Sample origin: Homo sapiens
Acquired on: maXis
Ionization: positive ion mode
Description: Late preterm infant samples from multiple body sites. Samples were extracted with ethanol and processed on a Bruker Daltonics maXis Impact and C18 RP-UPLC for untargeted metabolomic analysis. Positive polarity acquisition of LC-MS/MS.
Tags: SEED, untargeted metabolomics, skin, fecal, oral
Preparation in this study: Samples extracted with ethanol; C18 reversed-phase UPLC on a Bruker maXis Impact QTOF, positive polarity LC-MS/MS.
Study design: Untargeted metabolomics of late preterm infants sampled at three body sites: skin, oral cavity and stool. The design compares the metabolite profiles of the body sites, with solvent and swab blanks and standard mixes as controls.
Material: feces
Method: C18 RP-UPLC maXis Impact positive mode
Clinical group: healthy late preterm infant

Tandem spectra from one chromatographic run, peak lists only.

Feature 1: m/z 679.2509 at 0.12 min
# large (20-100%)
366.140,365.136,337.105
# medium (5-20%)
338.108

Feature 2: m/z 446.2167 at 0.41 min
# large (20-100%)
132.102,86.097
# medium (5-20%)
233.080,149.060

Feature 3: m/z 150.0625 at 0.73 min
# large (20-100%)
105.034,95.049
# medium (5-20%)
106.046,77.039

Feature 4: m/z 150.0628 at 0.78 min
# large (20-100%)
105.034,95.049,77.039
# medium (5-20%)
106.037

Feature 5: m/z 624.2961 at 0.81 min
# large (20-100%)
622.028
# medium (5-20%)
540.004,378.202

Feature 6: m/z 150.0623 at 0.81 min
# large (20-100%)
105.034,95.049
# medium (5-20%)
106.041,77.039

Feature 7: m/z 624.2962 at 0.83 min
# large (20-100%)
622.027
# medium (5-20%)
588.276,540.004,378.201

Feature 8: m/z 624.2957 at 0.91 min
# large (20-100%)
622.027
# medium (5-20%)
588.274,540.004,426.221,392.190,378.201,230.137
# small (0-5%)
408.211,379.205,187.107

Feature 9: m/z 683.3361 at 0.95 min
# large (20-100%)
468.254,467.247,449.241,438.240,437.237,366.136,365.132,338.108,337.105,335.195,324.155,307.200,305.184,277.189,194.116
# medium (5-20%)
450.244,367.144,359.220,354.163,317.186,230.136,196.131

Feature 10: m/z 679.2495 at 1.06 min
# large (20-100%)
366.137,365.134,337.103
# medium (5-20%)
338.105

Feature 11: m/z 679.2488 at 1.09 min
# large (20-100%)
366.137,365.135,337.103
# medium (5-20%)
338.108

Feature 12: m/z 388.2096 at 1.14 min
# large (20-100%)
372.215,355.185,307.166,230.138,212.128
# medium (5-20%)
373.196,337.178,248.148,233.077,229.152,215.018,194.120,189.126,184.094,171.112,170.115,164.106,144.100,128.104,128.069,126.093,116.069

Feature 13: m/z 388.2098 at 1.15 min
# large (20-100%)
355.188,307.164,233.078,230.138,212.126
# medium (5-20%)
373.196,372.211,248.146,242.101,230.097,198.112,194.114,184.101,164.106,128.109,116.072
# small (0-5%)
316.116,229.154,215.027,214.140,181.083

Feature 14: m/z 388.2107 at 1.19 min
# large (20-100%)
355.185,307.164,230.138
# medium (5-20%)
373.197,242.101,233.077,229.153,212.128,194.115,163.075,116.070
# small (0-5%)
248.144,231.145,164.107

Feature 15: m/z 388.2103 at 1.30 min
# large (20-100%)
355.182,230.137
# medium (5-20%)
373.191,307.163,248.146,242.099,231.137,212.126,198.110,194.116,164.105,128.108,86.097
# small (0-5%)
337.174,309.176,285.063,229.157,150.088,149.061,116.069,105.030

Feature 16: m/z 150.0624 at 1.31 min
# large (20-100%)
105.035,95.050
# medium (5-20%)
106.038,77.039

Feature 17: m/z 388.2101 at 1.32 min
# large (20-100%)
355.185,307.165,230.137
# medium (5-20%)
373.190,248.152,233.077,231.141,216.122,212.128,194.119,164.107,116.068,86.097
# small (0-5%)
242.104,229.158,198.110,132.099

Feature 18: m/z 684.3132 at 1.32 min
# large (20-100%)
468.232,450.220,439.226,438.221,305.182,277.191
# medium (5-20%)
504.253,469.242,392.192,367.135,366.139,365.132,360.214,339.110,338.104,337.098,335.193,325.141,307.197,279.210,230.136,196.132

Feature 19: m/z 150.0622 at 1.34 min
# large (20-100%)
105.035,95.050,77.038
# medium (5-20%)
106.040

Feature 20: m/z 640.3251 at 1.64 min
# large (20-100%)
424.242,406.231,395.235,394.231,307.200,305.184,277.189,196.132
# medium (5-20%)
460.260,425.245,392.189,343.221,335.193,325.210,281.147,279.204,278.192,230.136,212.125,199.180,194.115,164.106

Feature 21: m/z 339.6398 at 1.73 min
# large (20-100%)
338.105,337.102,163.074,105.032
# medium (5-20%)
337.065,259.099,183.186,181.047,177.007,169.047,128.106,86.097

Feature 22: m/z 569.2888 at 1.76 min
# large (20-100%)
371.216,324.197,323.194
# medium (5-20%)
551.278,533.271,392.186,390.228,389.225,353.206,337.102,277.189,245.183,230.137,210.112,196.131,164.106
# small (0-5%)
354.208,200.126,178.121

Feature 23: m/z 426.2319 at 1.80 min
# large (20-100%)
183.110,181.096,169.132,155.117,153.101,125.106
# medium (5-20%)
265.141,230.139,197.127,182.101,175.076,133.059,127.122,105.033
# small (0-5%)
215.021,164.104,152.994,126.111,86.097

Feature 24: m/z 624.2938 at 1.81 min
# large (20-100%)
622.025
# medium (5-20%)
540.000,263.137
# small (0-5%)
378.200

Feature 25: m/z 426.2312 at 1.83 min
# large (20-100%)
181.096,153.100,125.106
# medium (5-20%)
265.141,247.132,183.111,182.099,169.131,155.117,154.105,133.059,126.109
# small (0-5%)
343.162,175.075,149.057,127.122,98.095

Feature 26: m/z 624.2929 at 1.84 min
# large (20-100%)
622.025
# medium (5-20%)
540.002,378.199,263.136,235.142

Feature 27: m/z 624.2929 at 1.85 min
# large (20-100%)
622.024
# medium (5-20%)
540.001,378.199,263.136,235.142
# small (0-5%)
477.984

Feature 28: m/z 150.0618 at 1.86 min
# large (20-100%)
105.034,95.048,77.039
# medium (5-20%)
106.035

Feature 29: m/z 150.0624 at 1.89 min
# large (20-100%)
105.034,95.049,77.039
# medium (5-20%)
106.039

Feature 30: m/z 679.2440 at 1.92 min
# large (20-100%)
366.136,365.133,337.103
# medium (5-20%)
338.105

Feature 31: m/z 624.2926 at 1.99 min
# large (20-100%)
622.024
# medium (5-20%)
540.002,378.199,293.148,265.152,263.136,235.142
# small (0-5%)
477.985,408.209

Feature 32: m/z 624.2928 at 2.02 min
# large (20-100%)
622.024
# medium (5-20%)
540.001,378.200,293.147,265.152,263.136,235.142
# small (0-5%)
408.211

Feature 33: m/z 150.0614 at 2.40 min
# large (20-100%)
105.034,95.048,77.039
# medium (5-20%)
106.038
# small (0-5%)
96.052

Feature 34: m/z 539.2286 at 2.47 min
# large (20-100%)
378.181,377.175,337.102,218.090,213.120
# medium (5-20%)
539.228,379.178,359.176,338.105,332.165,331.176,331.117,283.045,251.124,246.084,219.090,191.079,185.077
# small (0-5%)
311.150

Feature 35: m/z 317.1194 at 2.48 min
# large (20-100%)
197.078,194.055,149.058,105.032
# medium (5-20%)
209.079,182.055,178.061,167.068,150.061
# small (0-5%)
179.032,166.061,152.045

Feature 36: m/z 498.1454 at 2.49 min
# large (20-100%)
185.079
# medium (5-20%)
227.088,209.078,197.079,186.081,154.060,153.053
# small (0-5%)
268.067,259.062,194.055,170.055,133.048,115.038,97.027

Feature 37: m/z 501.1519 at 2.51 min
# large (20-100%)
501.153
# medium (5-20%)
185.079
# small (0-5%)
471.099,403.087,331.064,317.081,313.057,268.067,259.062,223.055,206.052,201.009,195.111,186.081,174.111,171.109,170.055,169.043,158.996,154.057,153.052,133.059

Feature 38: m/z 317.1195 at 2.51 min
# large (20-100%)
149.058,105.032
# medium (5-20%)
197.078,194.055,182.055,178.061,167.069,150.061
# small (0-5%)
209.078

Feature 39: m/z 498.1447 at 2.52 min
# large (20-100%)
185.079
# medium (5-20%)
350.164,227.089,209.078,197.076,186.080,170.055,154.060,153.053,133.048
# small (0-5%)
263.089,194.053,115.037

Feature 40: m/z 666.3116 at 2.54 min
# large (20-100%)
622.024,444.241,402.227,312.189,308.194,284.192,246.143,199.105,181.095,171.111,133.059,86.094
# medium (5-20%)
504.261,337.102,336.185,323.143,313.189,303.160,270.179,223.104,200.107,114.089

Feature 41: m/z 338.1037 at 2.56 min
# large (20-100%)
338.103,283.081,276.115,238.077,165.053,116.067

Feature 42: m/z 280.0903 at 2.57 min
# large (20-100%)
204.041,156.009,124.085,108.043,92.049
# medium (5-20%)
213.111,205.043,186.031,125.088,122.070,110.058
# small (0-5%)
157.011,95.060

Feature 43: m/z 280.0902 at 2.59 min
# large (20-100%)
204.041,156.009,124.085,108.043,92.049
# medium (5-20%)
213.111,205.043,186.031,125.088,122.070,110.059
# small (0-5%)
157.013,125.071,109.046,95.060,93.054

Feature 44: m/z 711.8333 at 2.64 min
# large (20-100%)
604.294,603.792,589.788,589.289,588.787,302.130
# medium (5-20%)
703.332,622.307,621.806,612.795,604.800,500.227,436.165,337.135,307.126,303.133,279.131,227.100,216.119,199.106,182.114,129.100

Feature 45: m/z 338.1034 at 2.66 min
# large (20-100%)
338.103,128.103,86.096

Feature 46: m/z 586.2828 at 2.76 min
# large (20-100%)
346.176,243.077,213.121
# medium (5-20%)
374.169,261.086,233.092,215.083,214.122,197.089,151.085,116.069
# small (0-5%)
347.179,337.101,325.159,269.130,244.085,179.077

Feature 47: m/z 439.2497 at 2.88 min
# large (20-100%)
439.250,265.152,237.156,152.069
# medium (5-20%)
266.152,238.159,154.084,153.072

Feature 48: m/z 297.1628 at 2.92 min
# large (20-100%)
297.162
# medium (5-20%)
295.147,295.114,279.155,261.154,215.021,197.008,181.047,171.042,149.021,130.065,115.053,109.063,107.084,99.044
# small (0-5%)
205.121,203.066,145.099,123.053

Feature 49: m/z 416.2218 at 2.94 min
# large (20-100%)
416.221,216.120,202.105,159.063,123.115
# medium (5-20%)
242.133,217.122,145.048,102.088,81.072
# small (0-5%)
115.040,114.089,84.080

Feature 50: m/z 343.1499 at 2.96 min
# large (20-100%)
163.073,105.033
# medium (5-20%)
341.185,249.059,231.049,181.047,170.115,164.076,156.077,128.105,106.034
# small (0-5%)
285.094,247.089,198.112,116.068

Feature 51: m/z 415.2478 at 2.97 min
# large (20-100%)
216.119,202.105,177.110,133.084,123.115,89.059
# medium (5-20%)
413.216,249.059,247.127,233.079,228.119,203.111,162.073,159.064,145.048,102.090,81.070
# small (0-5%)
149.058,134.088,90.062,87.040,70.065

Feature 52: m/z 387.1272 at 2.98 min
# large (20-100%)
249.061,231.051,213.039
# medium (5-20%)
232.053,195.029
# small (0-5%)
250.064

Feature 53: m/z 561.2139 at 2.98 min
# large (20-100%)
387.127,249.061,231.050
# medium (5-20%)
405.138,388.130,337.099,250.064,213.040

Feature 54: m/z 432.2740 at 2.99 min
# large (20-100%)
177.109,133.084,89.059
# medium (5-20%)
415.248,249.060,247.106,221.134,184.132,167.070,134.088,131.069,90.062
# small (0-5%)
371.227,261.110,233.080,213.038,116.067,86.096

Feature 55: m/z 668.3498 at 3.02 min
# large (20-100%)
452.270,434.260,423.262,422.259,307.197,305.181,277.188,196.130
# medium (5-20%)
488.287,453.273,435.266,392.186,335.193,325.209,317.180,309.181,306.185,289.190,278.189,230.134,227.171,199.179

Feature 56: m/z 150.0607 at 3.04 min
# large (20-100%)
105.033,95.048,77.038
# medium (5-20%)
106.042

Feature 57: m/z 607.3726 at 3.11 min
# large (20-100%)
605.212,395.259,296.193,213.120,197.125,169.131
# medium (5-20%)
607.373,396.262,367.263,365.132,337.101,297.196,249.107,214.123,198.128
# small (0-5%)
312.186,116.069

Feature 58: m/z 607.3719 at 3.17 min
# large (20-100%)
395.259,365.131,337.100,296.192,291.116,213.120,197.125,169.131
# medium (5-20%)
605.211,396.263,367.265,366.135,338.104,312.188,297.195,295.145,293.129,292.119,267.153,214.124,198.129
# small (0-5%)
116.068

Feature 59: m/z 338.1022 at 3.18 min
# large (20-100%)
338.100,183.088,160.074,156.078,144.077,110.069
# medium (5-20%)
270.157,234.080,215.019,182.054,180.105,178.082,170.055,166.072,163.079,133.061,130.061,129.066,115.057,105.032,95.048,86.096

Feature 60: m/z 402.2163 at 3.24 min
# large (20-100%)
144.100,128.105,86.095
# medium (5-20%)
241.187,145.102,129.107
# small (0-5%)
289.136,100.111
